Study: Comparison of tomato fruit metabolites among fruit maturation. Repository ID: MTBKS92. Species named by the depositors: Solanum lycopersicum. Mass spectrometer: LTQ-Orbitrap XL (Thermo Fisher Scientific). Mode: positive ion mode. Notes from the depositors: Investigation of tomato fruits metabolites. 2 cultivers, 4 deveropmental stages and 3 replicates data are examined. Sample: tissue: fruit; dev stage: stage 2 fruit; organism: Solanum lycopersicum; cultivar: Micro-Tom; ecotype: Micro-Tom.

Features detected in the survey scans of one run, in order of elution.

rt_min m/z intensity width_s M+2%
22.60 592.373 8.3e4 11 -
22.62 652.460 8.4e4 7 -
22.62 295.109 7.4e4 14 -
22.66 100.055 8.6e4 10 -
22.66 898.480 6.2e4 12 -
22.66 100.167 3.9e4 9 -
22.69 716.398 1.0e5 9 -
22.69 459.264 7.2e4 9 -
22.69 570.301 3.8e4 12 -
22.71 284.128 1.6e5 12 -
22.71 1050.548 6.8e4 11 -
22.71 534.793 4.8e4 11 -
22.73 504.280 4.2e4 14 -
22.75 531.286 2.7e5 10 -
22.78 588.389 2.6e5 10 -
22.80 709.308 7.3e4 10 -
22.83 789.427 2.3e5 11 13
22.83 546.291 1.6e5 13 -
22.83 411.289 9.7e4 11 -
22.83 554.288 7.0e4 8 -
22.83 634.395 5.6e4 11 -
22.83 1005.398 5.3e4 10 -
22.83 105.832 5.0e4 10 -
22.83 235.175 4.8e4 11 -
22.83 495.217 4.4e4 13 -
22.83 558.255 4.2e4 8 -
22.83 442.265 3.9e4 11 -
22.85 429.300 3.4e5 10 -
22.85 447.310 1.6e5 10 -
22.85 105.720 1.3e5 10 -
22.85 771.416 1.2e5 11 -
22.85 578.379 8.1e4 11 -
22.85 627.374 7.1e4 10 -
22.85 609.363 5.7e4 10 -
22.85 198.955 4.7e4 11 -
22.85 933.469 4.3e4 11 -
22.87 1010.535 2.2e5 8 -
22.87 559.756 6.7e4 11 -
22.87 445.759 4.3e4 11 -
22.87 1055.573 3.8e4 13 -
22.89 1053.066 2.9e5 8 -
22.89 370.733 2.4e5 10 -
22.89 451.759 2.1e5 10 -
22.89 114.951 1.9e5 11 -
22.89 872.500 1.5e5 11 15
22.89 528.771 1.3e5 14 -
22.89 355.727 1.3e5 8 -
22.89 544.739 1.1e5 10 -
22.89 115.062 1.0e5 11 -
22.89 544.236 9.8e4 11 -
22.89 539.762 9.8e4 8 -
22.89 710.447 6.8e4 11 -
22.89 358.171 5.4e4 13 -
22.89 116.952 5.2e4 10 -
22.89 144.601 4.1e4 11 -
22.92 740.458 3.2e5 16 11
22.92 434.363 1.4e5 11 -
22.92 536.758 1.3e5 22 -
22.92 771.370 8.2e4 10 -
22.92 289.706 6.1e4 11 -
22.92 363.496 5.4e4 8 -
22.92 352.846 4.2e4 7 -
22.92 902.514 3.9e4 15 -
22.92 295.108 3.8e4 14 -
22.92 579.426 3.7e4 5 -
22.94 540.309 1.3e5 14 -
22.94 549.278 3.9e4 19 -
22.94 560.258 3.9e4 13 -
22.96 903.256 1.6e5 10 14
22.96 198.958 5.5e4 14 -
22.96 371.316 5.4e4 157 -
22.96 539.301 5.0e4 13 -
22.96 327.392 4.7e4 10 -
22.99 896.464 1.0e5 15 -
22.99 1078.543 5.6e4 10 -
22.99 560.306 4.4e4 12 -
22.99 548.288 4.0e4 12 -
23.01 918.506 2.3e5 12 15
23.04 235.184 4.7e4 48 -
23.09 695.292 1.0e5 21 -
23.09 538.218 7.9e4 18 -
23.09 677.282 4.4e4 18 -
23.09 1028.506 4.1e4 16 -
23.12 873.245 1.8e5 10 11
23.12 636.323 1.3e5 10 -
23.15 798.464 7.2e4 16 -
23.17 430.171 8.9e4 11 -
23.22 465.756 1.9e5 11 -
23.22 1092.559 1.8e5 11 22
23.22 546.783 1.4e5 9 -
23.22 569.312 1.4e5 13 -
23.22 399.735 7.6e4 9 -
23.22 557.774 5.8e4 11 -
23.22 384.730 4.1e4 9 -
23.22 568.765 3.7e4 9 -
23.25 564.302 8.4e4 9 -
23.25 480.762 6.9e4 9 -
23.25 565.761 5.9e4 13 -
23.25 573.239 5.2e4 13 -
23.25 132.004 4.1e4 252 -
23.27 534.291 4.7e4 15 -
23.27 104.167 4.5e4 8 -
23.30 714.318 4.5e4 10 -
23.33 428.352 8.9e4 12 -
23.33 546.309 7.1e4 11 -
23.33 951.313 7.0e4 10 -
23.33 116.284 4.7e4 11 -
23.36 566.277 7.6e4 11 -
23.36 772.266 5.2e4 9 -
23.46 607.320 3.3e5 16 -
23.46 1032.538 1.9e5 15 -
23.46 598.806 1.7e5 11 -
23.46 442.280 4.3e4 13 -
23.46 621.336 4.0e4 11 -
23.49 576.389 1.8e5 15 -
23.49 525.286 1.8e5 15 -
23.52 923.282 2.2e5 11 17
23.52 672.825 1.1e5 10 -
23.55 690.344 2.6e5 11 -
23.55 1362.654 1.4e5 11 30
23.55 889.479 1.0e5 11 -
23.55 906.506 9.6e4 11 -
23.55 681.830 6.2e4 11 -
23.55 727.426 6.1e4 11 -
23.55 871.469 5.9e4 11 -
23.55 709.416 5.8e4 10 -
23.58 847.229 1.5e5 11 12
23.61 314.139 1.4e5 15 -
23.65 501.139 5.0e4 14 -
23.71 607.265 1.6e5 147 -
23.71 141.959 8.5e4 153 -
23.71 624.265 7.4e4 12 -
23.71 1103.703 4.6e4 113 -
23.71 124.015 3.8e4 233 -
23.74 195.088 2.4e5 294 -
23.74 431.315 7.9e4 14 -
23.74 125.986 5.6e4 142 -
23.74 622.817 4.1e4 8 -
23.78 638.281 3.5e5 12 7
23.78 201.008 1.4e5 246 -
23.81 1098.569 4.7e4 12 -
23.81 491.285 3.8e4 14 -
23.84 1228.596 5.9e4 12 -
23.84 555.296 4.8e4 12 -
23.84 623.316 4.3e4 14 -
23.87 608.268 6.5e4 114 -
23.87 540.947 4.7e4 67 -
23.87 622.325 4.4e4 10 -
23.87 577.310 4.3e4 10 -
23.87 574.374 3.9e4 18 -
23.91 1118.723 2.2e5 130 -
23.91 1101.696 1.7e5 161 -
23.91 818.914 1.6e5 271 -
23.91 158.003 1.4e5 263 -
23.91 592.315 1.0e5 12 -
23.91 811.919 8.8e4 211 -
23.91 151.096 5.9e4 112 -
23.91 364.233 3.8e4 85 -
23.94 533.283 6.8e4 51 -
23.94 973.942 3.8e4 8 -
23.97 705.349 6.4e4 12 -
23.97 1048.533 5.1e4 47 -
23.97 342.134 3.9e4 13 -
24.01 689.336 3.6e5 12 -
24.01 904.490 3.4e5 12 10
24.01 614.328 1.5e5 12 -
24.01 575.358 1.4e5 12 -
24.01 742.437 1.0e5 12 -
24.01 869.453 8.4e4 12 -
24.01 413.305 8.0e4 12 -
24.01 395.294 6.0e4 8 -
24.01 1120.729 5.3e4 104 -
24.01 691.283 5.0e4 10 -
24.01 1031.506 4.9e4 8 -
24.01 699.269 4.3e4 10 -
24.01 707.400 3.9e4 10 -
24.04 594.400 3.6e5 14 6
24.04 534.291 2.5e5 14 -
24.04 432.347 5.8e4 14 -
24.17 599.322 7.4e4 10 -
24.17 1347.644 4.6e4 12 -
24.17 545.944 3.8e4 41 -
24.20 729.442 2.1e5 12 11
24.20 818.412 1.8e5 462 -
24.20 688.838 1.8e5 18 -
24.20 672.825 1.4e5 24 -
24.20 741.442 6.0e4 14 -
24.23 952.511 3.4e5 12 13
24.23 903.495 1.1e5 18 19
24.23 593.368 7.8e4 12 -
24.23 908.524 5.3e4 10 -
24.23 431.316 3.9e4 12 -
24.23 336.202 3.8e4 133 -
24.26 624.323 3.3e5 12 -
24.26 1230.612 3.1e5 10 -
24.26 388.175 2.2e5 14 -
24.26 901.480 4.1e4 12 -
24.26 1098.569 4.0e4 10 -
24.30 344.149 1.6e5 14 -
24.30 592.384 9.9e4 49 -
24.33 613.302 2.1e5 12 -
24.33 490.353 1.6e5 12 -
24.33 1054.507 1.5e5 10 -
24.33 1108.554 7.0e4 12 -
24.33 752.422 6.5e4 12 -
24.33 884.845 4.7e4 10 -
24.33 884.595 4.2e4 12 -
24.37 540.291 3.1e5 14 -
24.37 1062.548 2.4e5 12 17
24.37 574.374 1.2e5 14 -
24.37 625.276 1.1e5 268 -
24.37 1030.522 9.6e4 14 -
24.37 693.277 8.6e4 12 -
24.37 524.278 8.0e4 12 -
24.37 692.822 7.5e4 14 -
24.37 755.365 6.8e4 10 -
24.37 659.271 6.5e4 10 -
24.37 198.960 3.9e4 24 -
24.40 577.374 2.4e5 12 -
24.40 709.416 1.9e5 14 -
24.40 1363.156 1.3e5 10 -
24.40 595.384 1.2e5 12 -
24.40 1327.617 1.1e5 26 -
24.40 100.723 9.8e4 12 -
24.40 397.310 7.8e4 12 -
24.40 739.426 7.4e4 12 -
24.40 151.407 6.5e4 10 -
24.40 600.804 6.3e4 12 -
24.40 692.348 4.7e4 12 -
24.40 723.807 4.7e4 10 -
24.40 100.835 4.3e4 10 -
24.40 1345.629 4.2e4 10 -
24.40 151.518 4.1e4 8 -
24.43 700.277 1.4e5 10 -
24.43 692.291 1.3e5 12 -
24.43 708.286 9.1e4 12 -
24.43 703.813 5.7e4 10 -
24.43 684.302 4.6e4 12 -
24.43 625.832 4.5e4 18 -
24.43 731.793 3.8e4 10 -
24.47 1197.591 8.1e4 20 -
24.50 472.342 2.2e5 10 -
24.50 1232.625 7.4e4 28 33
24.50 318.191 4.1e4 96 -
24.50 672.882 3.9e4 10 -
24.53 607.812 8.2e4 20 -
24.53 625.331 5.6e4 16 -
24.53 464.749 4.8e4 12 -
24.53 641.270 4.8e4 267 -
24.56 417.336 4.8e4 18 -
24.59 1329.633 2.3e5 22 26
24.59 691.852 2.2e5 27 -
24.59 1365.672 2.1e5 23 25
24.59 711.432 1.5e5 22 -
24.59 900.495 1.3e5 18 -
24.59 526.785 1.3e5 17 -
24.59 720.344 4.1e4 17 -
24.59 636.314 3.9e4 11 -
24.63 683.846 3.5e5 9 -
24.63 893.511 3.3e5 9 13
24.63 731.458 1.7e5 11 -
24.63 1349.660 4.2e4 7 -
24.66 1066.543 8.4e4 8 -
24.69 1044.537 4.2e4 8 -
24.71 1122.570 1.5e5 13 21
24.71 638.281 5.6e4 11 -
24.73 570.301 2.8e5 14 -
24.73 923.867 2.1e5 8 -
24.73 923.617 1.7e5 11 -
24.73 923.367 9.5e4 7 -
24.73 594.400 5.9e4 15 -
24.75 539.301 2.1e5 13 -
24.75 576.370 1.1e5 9 -
24.75 525.267 9.9e4 13 -
24.75 907.287 6.7e4 9 -
24.75 481.113 6.6e4 10 -
24.75 576.421 5.7e4 6 -
24.75 576.346 5.7e4 6 -
24.75 525.248 4.0e4 8 -
24.78 819.415 9.2e4 146 -
24.78 550.760 5.3e4 6 -
24.78 131.322 4.3e4 11 -
24.80 527.763 3.1e5 13 -
24.80 1033.040 2.3e5 10 -
24.80 114.950 1.8e5 11 -
24.80 543.228 1.1e5 13 -
24.80 538.754 1.0e5 14 -
24.80 357.500 9.8e4 10 -
24.80 538.293 9.5e4 16 -
24.80 144.098 6.7e4 13 -
24.80 258.135 5.8e4 13 -
24.80 362.824 5.5e4 17 -
24.80 577.408 5.4e4 10 -
24.80 551.754 4.7e4 10 -
24.80 577.560 4.7e4 6 -
24.82 535.750 3.1e5 23 -
24.82 450.751 3.1e5 11 -
24.82 354.720 1.8e5 13 -
24.82 543.731 1.4e5 11 -
24.82 708.432 1.4e5 13 -
24.82 558.749 1.1e5 14 -
24.82 288.698 1.0e5 13 -
24.82 297.106 8.3e4 10 -
24.82 352.174 6.3e4 14 -
24.82 198.958 5.3e4 10 -
24.82 474.182 3.9e4 10 -
24.82 133.050 3.8e4 9 -
24.84 1033.509 1.1e5 8 -
24.84 1032.490 1.0e5 11 -
24.84 525.800 6.6e4 13 -
24.84 576.425 6.4e4 6 -
24.84 576.348 4.7e4 10 -
24.84 577.479 4.7e4 6 -
24.84 1032.460 4.4e4 9 -
24.84 525.315 4.2e4 8 -
24.84 540.304 4.1e4 11 -
24.84 525.324 3.9e4 10 -
24.84 528.751 3.7e4 15 -
24.86 576.407 1.8e5 11 -
24.86 576.364 1.4e5 9 -
24.86 1032.590 1.3e5 10 -
24.86 525.305 1.2e5 11 -
24.86 525.271 1.1e5 6 -
24.86 1032.476 8.5e4 11 -
24.86 1032.609 5.5e4 11 -
24.86 954.656 4.4e4 8 -
24.88 1174.264 1.4e5 14 -
24.88 898.086 1.1e5 16 -
24.88 1050.548 6.2e4 13 -
24.88 327.402 6.1e4 8 -
24.88 1090.031 5.8e4 15 -
24.88 1095.468 4.5e4 8 -
24.88 1276.542 4.4e4 10 -
24.88 1021.033 3.9e4 8 -
24.88 577.322 3.8e4 8 -
24.90 1017.563 3.0e5 9 -
24.90 1175.575 1.4e5 12 -
24.90 897.968 1.1e5 9 -
24.90 1090.103 1.0e5 13 -
24.90 1018.898 1.0e5 5 -
24.90 1018.365 7.9e4 7 -
24.90 1275.290 7.5e4 5 -
24.90 1093.389 4.8e4 9 -
24.90 1177.190 4.1e4 9 -
24.92 1090.389 3.1e5 13 -
24.92 1017.697 2.6e5 12 -
24.92 1090.532 2.6e5 12 -
24.92 1090.317 2.3e5 9 -
24.92 1174.342 2.3e5 9 -
24.92 1017.964 2.1e5 9 -
24.92 588.265 1.9e5 12 -
24.92 954.090 1.8e5 10 -
24.92 954.153 1.7e5 12 -
24.92 1090.174 1.7e5 9 -
24.92 1174.032 1.5e5 8 -
24.92 953.966 1.4e5 4 -
24.92 1174.188 1.4e5 13 -
24.92 1273.287 1.3e5 9 -
24.92 1091.820 1.2e5 14 -
24.92 1090.747 1.1e5 12 -
24.92 898.321 1.1e5 9 -
24.92 1173.956 8.8e4 16 -
24.92 898.027 8.6e4 15 -
24.92 1174.495 8.5e4 10 -
24.92 1393.504 8.2e4 7 -
24.92 1276.040 8.2e4 6 -
24.92 1173.801 7.8e4 9 -
24.92 1176.961 7.5e4 10 -
24.92 1272.286 7.4e4 7 -
24.92 1094.038 7.1e4 12 -
24.92 1177.038 6.8e4 13 -
24.92 1018.832 5.6e4 8 -
24.92 1175.882 5.6e4 13 -
24.92 1390.681 4.7e4 9 -
24.92 898.441 4.4e4 7 -
24.92 1279.211 3.9e4 9 -
24.92 1092.105 3.9e4 9 -
24.95 954.278 3.6e5 9 -
24.95 1090.461 3.6e5 8 -
24.95 1017.630 3.0e5 10 -
24.95 1090.603 2.8e5 5 -
24.95 954.341 2.4e5 8 -
24.95 1090.246 1.9e5 10 -
24.95 954.404 1.9e5 10 -
24.95 1018.030 1.7e5 12 -
24.95 954.028 1.6e5 9 -
24.95 1174.420 1.4e5 8 -
24.95 1174.111 1.3e5 13 -
24.95 898.204 1.3e5 17 -
24.95 1018.098 1.3e5 8 -
24.95 1272.118 1.2e5 8 -
24.95 1017.496 1.2e5 13 -
24.95 1175.729 1.0e5 13 -
24.95 1273.455 1.0e5 8 -
24.95 898.145 8.1e4 13 -
24.95 1091.962 8.1e4 9 79
24.95 954.529 7.9e4 14 -
24.95 1392.137 7.5e4 13 -
24.95 1387.495 6.7e4 14 -
24.95 1278.965 5.1e4 9 -
